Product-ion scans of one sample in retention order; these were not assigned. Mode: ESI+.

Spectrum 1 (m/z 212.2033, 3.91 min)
126.122 52
139.098 12
155.174 36
167.028 50
179.145 100
194.129 77

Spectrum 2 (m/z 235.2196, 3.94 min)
104.005 6
121.021 7
125.008 5
133.103 44
135.037 39
151.136 53
164.054 33
179.162 38
189.130 25
193.193 16
217.220 100

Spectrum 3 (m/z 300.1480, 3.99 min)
118.906 1
150.827 1
239.220 2
254.199 2
268.265 2
274.911 1
300.146 100

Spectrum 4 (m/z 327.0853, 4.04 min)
98.985 9
116.071 53
194.010 100
282.244 8

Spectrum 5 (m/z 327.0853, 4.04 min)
116.058 100
133.150 4
137.061 7
144.080 4
168.097 4
175.042 6
181.146 3
189.204 4
194.075 91
227.130 8
242.860 3
245.083 4
251.034 51
265.996 7
267.152 8
282.253 9
291.312 13
298.302 3
309.166 18

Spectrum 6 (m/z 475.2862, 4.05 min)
143.059 5
157.085 6
165.183 7
184.174 5
218.960 4
253.104 5
289.330 5
296.079 4
308.218 5
340.124 8
367.080 4
387.225 5
389.300 4
392.994 13
401.149 7
407.181 4
414.210 8
415.197 8
416.406 9
417.332 100
422.773 4
439.332 9
440.437 4
447.297 6
448.265 7
457.190 15
458.448 8
466.788 7

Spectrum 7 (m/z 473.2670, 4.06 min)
193.139 17
223.203 9
265.977 11
267.160 15
281.103 8
283.204 7
293.136 19
303.168 15
311.222 12
317.369 12
325.358 34
339.355 21
386.253 45
390.269 12
391.256 26
405.344 11
413.068 21
414.318 14
415.270 100
417.338 12
429.220 16
430.883 11
439.354 20
441.190 7
445.237 8
454.741 31
455.687 48
456.450 46

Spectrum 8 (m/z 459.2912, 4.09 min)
239.173 46
240.962 8
295.149 78
296.212 3
316.169 3
386.741 4
399.050 10
400.277 29
401.173 100
441.180 12
442.313 67
450.354 9

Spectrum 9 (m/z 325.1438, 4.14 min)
100.981 2
142.939 53
163.080 2
325.143 100

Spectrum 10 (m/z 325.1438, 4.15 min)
89.117 11
138.160 5
142.928 100
151.197 5
173.088 4
203.252 6
209.233 14
212.154 4
227.046 15
243.279 5
253.188 9
264.232 9
265.103 36
279.150 12
281.249 12
282.916 9
288.964 13
307.300 91
308.093 10

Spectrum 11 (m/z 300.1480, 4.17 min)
103.862 1
123.965 1
130.839 1
133.065 2
135.081 1
143.000 1
185.856 1
186.090 1
225.029 1
238.217 1
239.222 4
242.080 1
258.964 1
267.131 1
269.265 1
300.146 100

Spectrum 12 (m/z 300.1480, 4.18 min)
100.113 5
176.093 3
180.230 19
194.247 4
202.166 3
208.169 9
238.270 85
239.176 100
240.192 15
243.220 10
265.200 4
268.264 30
269.310 6
281.341 21
282.252 52
283.308 69

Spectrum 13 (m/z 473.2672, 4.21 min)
107.091 13
222.202 7
240.942 17
249.288 12
251.199 13
277.019 15
297.033 11
307.244 20
351.394 12
356.345 8
357.190 30
367.070 11
370.320 17
385.192 20
386.241 10
387.203 22
387.895 13
391.087 12
393.272 16
395.174 7
407.370 8
412.981 18
414.088 16
415.214 64
428.351 37
455.376 85
456.308 100
464.323 20

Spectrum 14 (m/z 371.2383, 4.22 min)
111.046 15
129.065 26
137.090 5
146.988 29
173.164 5
177.053 7
188.963 5
209.077 4
227.114 3
228.206 7
241.046 20
249.101 4
259.213 100
274.017 4
283.271 8
290.190 3
310.353 33
311.206 14
313.227 7
314.340 5
319.173 3
352.437 5
353.393 27
354.317 9
355.166 7
362.895 5

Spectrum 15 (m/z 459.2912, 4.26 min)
295.233 78
399.461 7
401.144 100
441.471 7
442.389 26

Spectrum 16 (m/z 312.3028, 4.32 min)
142.939 47
145.075 27
149.060 100
150.064 65
187.021 28
190.003 25
215.215 30
279.839 26

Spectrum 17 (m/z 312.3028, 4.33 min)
83.070 8
112.105 3
139.174 6
141.186 3
142.173 6
143.120 12
149.103 100
150.124 63
152.154 10
161.178 3
172.218 11
180.010 10
226.285 3
230.280 5
252.236 24
255.191 9
257.281 4
270.336 19
276.326 6
277.299 15
285.028 13
291.981 5
294.245 44

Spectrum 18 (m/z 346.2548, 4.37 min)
84.039 5
109.089 5
118.141 49
119.059 21
120.067 6
136.058 26
148.068 4
151.109 8
169.044 8
200.100 77
201.253 11
215.170 4
226.179 7
263.199 10
264.322 100
265.205 6
271.288 16
273.195 12
277.758 8
284.324 13
286.347 61
287.094 11
288.266 10
302.990 6
304.332 10
329.384 47
330.278 14
346.250 26

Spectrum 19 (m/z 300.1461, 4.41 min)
95.952 1
101.130 1
183.888 1
187.948 1
203.207 1
207.130 1
214.897 1
223.112 1
238.218 3
239.220 3
268.265 2
268.826 1
282.243 1
283.865 1
295.855 1
300.146 100

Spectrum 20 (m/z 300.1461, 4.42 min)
111.070 3
199.225 4
238.229 100
240.238 4
254.226 23
268.124 11
282.280 25
283.312 29

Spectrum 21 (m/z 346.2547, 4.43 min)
74.103 5
118.019 14
119.106 10
135.118 3
157.172 3
200.258 38
211.169 4
243.087 11
257.204 12
264.267 22
271.209 5
285.256 100
286.227 14
287.225 3
289.170 6
302.252 6
304.352 9
305.120 50
310.212 8
311.265 6
327.329 29
328.339 57
329.287 3

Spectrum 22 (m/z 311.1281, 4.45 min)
142.939 35
149.060 100
311.128 68

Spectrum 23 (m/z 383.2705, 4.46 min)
117.101 100
225.171 5
271.217 3
323.084 4
325.267 23
365.327 14

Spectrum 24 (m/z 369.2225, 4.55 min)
135.134 19
151.154 12
177.209 11
199.255 14
207.216 23
212.177 15
216.959 13
221.094 15
238.298 20
243.245 15
269.131 18
287.005 19
295.290 22
296.858 13
299.370 12
305.202 11
306.030 10
308.282 37
309.316 100
311.292 26
320.095 17
324.305 10
326.295 37
327.147 62
336.301 21
350.680 33
351.338 89
352.290 24

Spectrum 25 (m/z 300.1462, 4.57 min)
116.095 1
118.089 1
133.066 4
153.083 1
166.952 1
180.951 1
238.219 3
239.221 7
239.249 7
254.201 2
268.266 3
279.691 1
282.242 1
300.146 100

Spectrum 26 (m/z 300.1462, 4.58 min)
125.164 3
170.079 3
223.086 3
226.263 4
238.237 100
239.237 70
254.299 19
255.316 4
268.229 11
269.229 5
281.263 10
282.240 26
283.253 5

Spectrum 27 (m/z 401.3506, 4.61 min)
133.123 6
136.168 5
197.020 8
202.148 12
203.250 8
218.990 100
229.137 12
231.251 4
240.269 7
280.247 9
298.346 5
301.225 14
313.349 12
319.363 5
321.192 6
330.224 12
333.072 8
340.278 17
341.304 28
342.824 45
345.374 5
357.218 12
358.280 16
365.328 29
383.229 81
384.236 16
391.922 22
393.127 46

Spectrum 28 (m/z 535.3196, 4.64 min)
161.167 21
199.202 24
299.113 17
411.140 19
419.028 12
431.348 20
434.400 22
445.267 30
448.297 34
453.282 43
454.104 33
457.970 33
459.354 17
460.469 19
461.389 18
463.146 19
472.413 27
474.308 24
475.250 83
476.273 12
477.307 51
489.459 13
490.935 20
503.216 29
504.577 25
517.461 100
518.316 27
526.425 20

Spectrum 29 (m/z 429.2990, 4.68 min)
88.012 12
163.138 7
237.170 8
245.208 17
266.172 10
267.153 16
271.052 23
276.336 8
299.197 13
301.691 22
311.792 14
316.311 10
319.035 20
323.178 19
324.346 17
325.284 8
326.215 15
332.226 11
341.090 100
347.092 24
371.154 57
372.183 13
387.200 9
388.257 16
392.360 11
410.483 11
411.396 66
412.297 57

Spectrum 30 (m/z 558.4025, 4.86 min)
263.117 13
297.194 6
298.185 4
316.919 15
447.239 5
455.422 3
456.435 4
457.392 14
471.223 6
497.545 4
499.240 16
500.332 15
501.231 3
523.442 5
540.447 19
541.466 100
546.840 16
549.881 6

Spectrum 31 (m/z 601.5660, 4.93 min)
240.212 12
301.209 82
398.838 4
400.813 5
519.077 6
541.191 4
543.284 5
558.450 6
566.238 3
583.015 11
584.374 100

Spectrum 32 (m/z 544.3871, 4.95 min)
184.099 10
199.098 5
227.218 25
300.822 14
311.078 5
324.989 3
343.287 8
344.012 14
377.362 9
388.229 5
393.431 5
394.777 11
439.406 4
441.305 7
457.393 76
459.243 4
461.958 4
470.261 3
484.367 4
486.248 5
486.930 5
500.254 4
509.347 4
525.602 9
526.562 15
527.357 53
533.054 100
535.315 4

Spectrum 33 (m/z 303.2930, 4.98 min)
105.034 3
220.972 3
240.233 14
241.237 26
242.240 100
303.292 40

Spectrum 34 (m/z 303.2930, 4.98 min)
240.257 26
241.233 100
242.231 75

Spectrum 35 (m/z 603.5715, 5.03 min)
227.266 7
240.234 15
241.208 12
247.214 7
263.255 6
265.317 13
301.276 73
302.329 100
303.333 79
320.187 7
321.339 10
399.716 7
414.781 7
420.977 7
449.415 8
463.358 7
465.430 6
524.205 11
529.420 6
530.822 12
543.173 13
547.654 7
584.389 8
585.258 40
586.437 11
591.233 16
592.053 31
595.057 22

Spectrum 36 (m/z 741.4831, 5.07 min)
104.866 6
133.087 39
146.008 4
159.100 6
168.098 5
177.114 11
227.202 100
283.180 5
299.231 5
305.153 5
322.052 5
326.938 7
343.910 5
396.042 6
399.729 5
424.159 8
470.961 6
637.193 6

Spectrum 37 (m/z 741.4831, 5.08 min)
227.112 49
635.966 6
656.252 4
680.156 6
681.432 3
688.850 9
697.056 4
702.213 4
710.903 8
724.238 100
724.918 14

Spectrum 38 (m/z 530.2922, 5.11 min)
135.063 100
227.273 10
301.305 3
419.249 95
495.378 4
512.524 6
518.630 44

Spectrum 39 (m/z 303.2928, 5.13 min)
240.234 16
241.237 30
242.240 100
303.291 19

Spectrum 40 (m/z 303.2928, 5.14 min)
240.235 25
241.266 92
242.269 100

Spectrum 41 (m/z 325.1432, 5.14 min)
81.016 3
96.994 7
142.935 91
189.182 4
253.026 3
259.182 3
262.246 18
263.161 100
264.208 33
279.229 3
280.266 7
308.271 4

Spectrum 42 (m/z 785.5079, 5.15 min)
227.224 100
228.235 7
327.374 6
415.310 7
483.203 23
543.040 16
567.634 13
627.503 47
628.438 21
636.240 10
641.637 8
643.429 14
701.039 11
702.163 13
703.431 73
704.335 16
724.116 14
725.288 9
726.997 6
733.207 16
743.430 8
746.450 7
748.362 6
755.379 18
759.013 8
767.829 25
768.519 57
769.169 20

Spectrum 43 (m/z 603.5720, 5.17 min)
247.121 7
291.153 7
301.282 18
302.251 12
303.327 21
339.288 7
355.373 6
360.936 8
425.780 9
427.786 10
447.709 7
458.309 8
462.664 7
465.328 100
475.411 7
504.159 7
518.290 12
521.308 9
524.496 7
526.172 8
527.116 7
531.696 10
541.331 8
542.912 10
545.314 8
554.494 9
585.509 53
586.358 23

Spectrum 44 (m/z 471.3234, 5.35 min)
117.137 6
273.839 7
299.706 4
332.409 12
333.319 100
340.165 3
355.163 4
370.658 6
392.912 17
411.873 15
413.160 85
453.421 12
454.335 14
462.802 58
464.397 4

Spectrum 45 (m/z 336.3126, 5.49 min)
238.226 4
275.269 10
300.907 4
317.189 4
318.237 15
319.294 100

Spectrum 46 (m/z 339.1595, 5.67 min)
70.984 8
97.072 10
107.080 4
111.145 3
114.113 4
123.023 4
128.164 4
137.095 12
143.044 100
149.196 9
153.124 4
191.201 3
205.795 7
226.218 4
251.300 12
254.238 6
264.331 4
307.349 4
309.378 3
322.398 13

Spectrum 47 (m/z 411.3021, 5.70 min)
117.094 100
353.237 10
393.296 14
394.290 5

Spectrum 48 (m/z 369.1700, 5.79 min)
109.106 5
129.093 4
137.137 7
142.989 13
152.970 5
161.097 7
175.150 5
181.094 6
189.932 4
195.220 7
209.189 7
212.198 7
223.262 9
250.978 8
253.260 13
266.304 4
275.163 5
284.255 4
289.334 17
294.319 10
307.342 9
309.290 100
310.275 21
313.377 8
327.206 39
350.294 15
351.287 33
352.309 18

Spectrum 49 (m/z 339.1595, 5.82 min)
96.975 12
109.114 5
111.121 6
121.007 5
123.130 7
135.056 6
137.004 8
142.890 100
149.113 6
151.069 7
157.103 6
165.121 7
181.168 7
182.113 4
207.256 14
213.171 4
227.203 7
251.309 5
265.245 34
278.300 7
281.039 9
293.223 8
296.314 5
303.264 13
304.262 5
320.395 15
321.363 60
322.383 8

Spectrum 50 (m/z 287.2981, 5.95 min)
240.233 2
241.237 13
242.240 21
287.298 100

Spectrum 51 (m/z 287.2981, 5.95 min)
240.206 15
241.232 100
242.204 31

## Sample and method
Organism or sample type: Homo sapiens
MS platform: LTQ Orbitrap Velos
Study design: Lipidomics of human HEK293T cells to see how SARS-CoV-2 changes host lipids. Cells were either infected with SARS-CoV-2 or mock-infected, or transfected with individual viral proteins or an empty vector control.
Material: cells
Strain: HEK293T
Treatment: viral protein NSP8 plasmid
Time: 48 h
Project: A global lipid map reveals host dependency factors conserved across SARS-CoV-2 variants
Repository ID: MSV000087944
